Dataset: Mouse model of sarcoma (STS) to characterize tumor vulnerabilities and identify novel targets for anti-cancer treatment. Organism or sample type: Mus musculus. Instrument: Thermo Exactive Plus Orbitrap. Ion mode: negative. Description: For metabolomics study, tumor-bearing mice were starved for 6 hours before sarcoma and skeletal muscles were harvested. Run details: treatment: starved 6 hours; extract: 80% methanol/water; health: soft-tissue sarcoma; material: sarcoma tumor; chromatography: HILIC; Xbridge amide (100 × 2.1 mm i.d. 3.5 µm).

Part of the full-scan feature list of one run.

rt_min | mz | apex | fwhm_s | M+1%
1.71 | 114.936 | 5.7e5 | 9 | -
1.71 | 555.274 | 4.1e5 | 7 | 24
1.73 | 199.170 | 2.4e6 | 7 | 11
1.73 | 305.249 | 1.8e6 | 8 | 24
1.73 | 257.176 | 1.7e6 | 6 | 14
1.73 | 241.217 | 1.1e6 | 8 | 16
1.73 | 267.233 | 7.1e5 | 10 | 22
1.73 | 197.155 | 4.3e5 | 7 | 20
1.75 | 255.233 | 1.1e8 | 9 | 17
1.75 | 374.245 | 1.2e7 | 8 | 22
1.75 | 299.202 | 5.5e6 | 8 | 20
1.75 | 93.035 | 3.1e6 | 4 | 9
1.75 | 171.139 | 2.0e6 | 7 | 10
1.75 | 158.061 | 1.4e6 | 8 | 10
1.75 | 331.264 | 8.5e5 | 11 | 26
1.75 | 630.487 | 5.6e5 | 8 | 41
1.75 | 507.272 | 5.0e5 | 6 | 25
1.75 | 283.170 | 4.4e5 | 7 | 22
1.77 | 281.249 | 5.4e7 | 11 | 19
1.77 | 165.979 | 1.3e7 | 7 | 8
1.77 | 205.160 | 1.1e7 | 8 | 15
1.77 | 434.266 | 4.2e6 | 8 | 26
1.77 | 305.118 | 2.0e6 | 7 | 23
1.77 | 197.097 | 1.2e6 | 8 | 13
1.77 | 169.123 | 6.8e5 | 6 | -
1.77 | 437.241 | 6.7e5 | 7 | 26
1.77 | 213.143 | 5.5e5 | 8 | 15
1.77 | 239.159 | 4.4e5 | 8 | 15
1.77 | 146.966 | 4.1e5 | 6 | -
1.79 | 199.076 | 1.5e7 | 7 | 14
1.79 | 227.122 | 8.6e6 | 7 | 12
1.79 | 185.112 | 3.7e6 | 8 | 10
1.79 | 445.187 | 3.1e6 | 7 | 29
1.79 | 157.123 | 2.2e6 | 6 | 8
1.79 | 219.175 | 1.5e6 | 7 | 16
1.79 | 307.264 | 1.0e6 | 9 | 24
1.79 | 298.145 | 7.4e5 | 7 | 21
1.79 | 255.247 | 7.2e5 | 9 | 14
1.81 | 129.056 | 5.6e6 | 5 | 6
1.81 | 339.233 | 2.7e6 | 8 | 24
1.81 | 255.010 | 2.1e6 | 6 | 6
1.81 | 269.249 | 9.2e5 | 9 | 20
1.81 | 245.191 | 8.8e5 | 7 | 15
1.83 | 143.108 | 1.7e6 | 6 | 9
1.83 | 122.976 | 4.3e5 | 6 | -
1.85 | 121.029 | 4.9e6 | 7 | 8
1.85 | 150.002 | 3.0e6 | 5 | 6
1.85 | 146.025 | 1.1e6 | 5 | 8
1.87 | 358.297 | 4.5e6 | 17 | 21
1.87 | 298.275 | 5.6e5 | 7 | 16
1.87 | 413.291 | 4.1e5 | 7 | 23
1.89 | 334.252 | 8.3e5 | 18 | -
1.89 | 410.222 | 6.2e5 | 6 | 22
1.91 | 172.098 | 5.0e5 | 8 | 9
1.91 | 134.895 | 4.5e5 | 20 | -
1.93 | 192.067 | 1.1e6 | 10 | 11
1.95 | 131.071 | 4.2e5 | 7 | 8
1.97 | 201.026 | 1.7e6 | 10 | 3
1.97 | 217.003 | 1.3e6 | 10 | 6
1.99 | 182.930 | 2.1e6 | 7 | 13
1.99 | 155.911 | 2.0e6 | 8 | 12
1.99 | 130.889 | 2.0e6 | 18 | 11
1.99 | 128.892 | 1.7e6 | 10 | 13
1.99 | 209.949 | 1.7e6 | 6 | 12
1.99 | 166.018 | 1.5e6 | 29 | -
2.01 | 89.024 | 4.8e7 | 7 | 3
2.01 | 146.867 | 4.0e5 | 11 | -
2.07 | 89.022 | 4.2e5 | 17 | -
2.09 | 150.002 | 4.5e5 | 8 | -
2.11 | 89.024 | 6.0e7 | 4 | -
2.11 | 283.264 | 9.6e6 | 31 | 19
2.11 | 142.999 | 8.4e5 | 13 | 7
2.11 | 221.012 | 5.1e5 | 17 | 7
2.13 | 89.024 | 6.0e7 | 8 | -
2.13 | 94.925 | 7.2e5 | 18 | -
2.13 | 144.870 | 5.0e5 | 10 | -
2.13 | 187.042 | 4.3e5 | 23 | -
2.15 | 146.867 | 4.5e5 | 11 | -
2.21 | 386.328 | 1.1e7 | 12 | 24
2.21 | 241.012 | 1.3e6 | 13 | 9
2.21 | 117.056 | 1.1e6 | 29 | -
2.21 | 92.928 | 1.1e6 | 33 | -
2.21 | 87.009 | 9.0e5 | 23 | -
2.21 | 94.925 | 7.4e5 | 17 | -
2.21 | 309.280 | 4.7e5 | 22 | -
2.21 | 218.103 | 4.1e5 | 23 | 9
2.23 | 362.283 | 4.8e6 | 12 | 21
2.23 | 103.040 | 9.9e5 | 14 | -
2.31 | 89.024 | 8.4e7 | 10 | -
2.39 | 80.917 | 6.0e5 | 5 | -
2.41 | 89.024 | 1.0e8 | 4 | -
2.41 | 116.929 | 4.3e5 | 17 | -
2.43 | 166.018 | 2.2e6 | 7 | -
2.43 | 196.028 | 1.1e6 | 31 | -
2.43 | 78.919 | 5.4e5 | 12 | -
2.45 | 87.009 | 1.4e6 | 18 | -
2.53 | 124.991 | 2.8e6 | 5 | -
2.53 | 166.018 | 2.4e6 | 6 | 4
2.53 | 89.022 | 9.2e5 | 19 | 3
2.53 | 122.976 | 8.2e5 | 20 | -
